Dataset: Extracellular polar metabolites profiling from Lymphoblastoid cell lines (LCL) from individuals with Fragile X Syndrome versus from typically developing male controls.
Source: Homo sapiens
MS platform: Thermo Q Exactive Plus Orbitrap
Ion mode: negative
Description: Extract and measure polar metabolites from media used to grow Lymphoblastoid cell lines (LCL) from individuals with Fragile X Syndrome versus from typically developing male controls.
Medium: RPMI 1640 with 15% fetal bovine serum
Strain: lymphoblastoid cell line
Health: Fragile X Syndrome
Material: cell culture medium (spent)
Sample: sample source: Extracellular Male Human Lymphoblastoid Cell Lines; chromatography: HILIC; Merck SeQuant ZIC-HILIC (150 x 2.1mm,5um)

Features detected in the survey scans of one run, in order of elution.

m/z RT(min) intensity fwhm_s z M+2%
238.073 5.19 6.8e4 4 - -
171.946 5.21 3.9e5 21 - -
269.249 5.21 9.6e4 4 - -
89.046 5.23 2.8e5 7 - -
89.009 5.23 2.2e5 9 - -
509.146 5.26 1.4e5 4 - -
243.968 5.28 3.6e5 13 - -
121.039 5.31 4.0e5 6 - -
228.089 5.31 2.9e5 7 - -
272.020 5.31 1.8e5 6 - -
222.063 5.31 1.3e5 6 - -
279.112 5.31 1.1e5 4 - -
244.968 5.31 1.0e5 4 - -
97.057 5.33 4.2e5 19 - -
115.019 5.33 3.9e5 21 - -
305.989 5.33 1.2e5 4 - -
184.062 5.35 4.2e5 6 - -
119.024 5.35 2.6e5 6 - -
179.055 5.35 2.4e5 6 - -
226.073 5.35 1.6e5 4 - -
251.069 5.35 1.2e5 4 - -
230.985 5.35 1.1e5 4 - -
276.039 5.38 4.9e4 11 - -
509.146 5.40 1.7e5 4 - -
334.095 5.40 1.4e5 17 - -
270.976 5.40 1.3e5 4 - -
231.943 5.40 1.3e5 9 - -
222.015 5.40 1.3e5 4 - -
685.201 5.42 4.2e5 23 1 12
204.017 5.42 1.6e5 10 - -
289.102 5.45 9.9e4 19 1 -
311.999 5.45 7.9e4 10 - -
332.175 5.45 5.8e4 4 - -
635.031 5.45 4.7e4 6 - -
324.992 5.45 4.6e4 4 - -
134.893 5.47 2.6e5 17 - -
162.913 5.47 2.4e5 9 - -
396.087 5.47 1.9e5 11 1 4
73.028 5.47 1.7e5 17 - -
317.102 5.47 1.3e5 10 1 46
